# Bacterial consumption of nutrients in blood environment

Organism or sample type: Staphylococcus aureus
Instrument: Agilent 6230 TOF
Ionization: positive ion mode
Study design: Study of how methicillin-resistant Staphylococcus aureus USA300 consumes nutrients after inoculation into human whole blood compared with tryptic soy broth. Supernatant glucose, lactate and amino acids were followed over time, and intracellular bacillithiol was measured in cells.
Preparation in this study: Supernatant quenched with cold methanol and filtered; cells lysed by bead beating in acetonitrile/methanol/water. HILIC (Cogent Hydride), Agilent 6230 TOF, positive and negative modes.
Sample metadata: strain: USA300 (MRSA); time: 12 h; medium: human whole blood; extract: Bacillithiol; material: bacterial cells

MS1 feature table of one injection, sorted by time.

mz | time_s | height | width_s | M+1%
295.205 | 870 | 1.7e4 | 22 | -
611.077 | 870 | 1.0e4 | 16 | -
489.063 | 871 | 2.8e4 | 16 | -
407.891 | 871 | 1.6e4 | 15 | -
687.850 | 871 | 1.4e4 | 16 | 112
831.818 | 871 | 9.9e3 | 7 | -
1071.453 | 871 | 8.8e3 | 55 | -
159.004 | 871 | 8.1e3 | 6 | -
610.828 | 871 | 8.1e3 | 10 | 108
489.253 | 872 | 2.2e4 | 8 | -
407.723 | 872 | 2.1e4 | 16 | 47
488.866 | 872 | 1.9e4 | 15 | -
175.027 | 872 | 1.3e4 | 49 | -
112.553 | 872 | 1.2e4 | 36 | -
688.100 | 873 | 1.8e4 | 18 | 53
76.037 | 873 | 1.6e4 | 9 | -
205.059 | 873 | 1.4e4 | 65 | -
317.128 | 873 | 1.3e4 | 27 | -
277.149 | 873 | 9.8e3 | 6 | -
781.780 | 873 | 8.3e3 | 17 | -
203.065 | 874 | 1.5e4 | 27 | -
756.408 | 874 | 1.1e4 | 26 | -
293.149 | 875 | 1.8e4 | 30 | -
158.156 | 875 | 1.3e4 | 152 | -
279.141 | 876 | 1.2e4 | 8 | -
216.075 | 876 | 8.8e3 | 17 | -
283.105 | 877 | 1.7e4 | 89 | -
104.102 | 878 | 1.6e4 | 7 | -
783.501 | 878 | 1.3e4 | 18 | -
285.104 | 878 | 1.2e4 | 22 | -
603.313 | 878 | 1.1e4 | 21 | -
213.104 | 878 | 1.1e4 | 10 | -
182.091 | 879 | 1.5e4 | 16 | -
783.232 | 879 | 8.5e3 | 12 | -
269.114 | 880 | 3.7e4 | 27 | -
857.366 | 880 | 3.0e4 | 10 | -
714.881 | 880 | 1.7e4 | 24 | -
266.155 | 880 | 1.3e4 | 26 | -
603.113 | 880 | 1.3e4 | 18 | -
196.094 | 880 | 1.3e4 | 38 | -
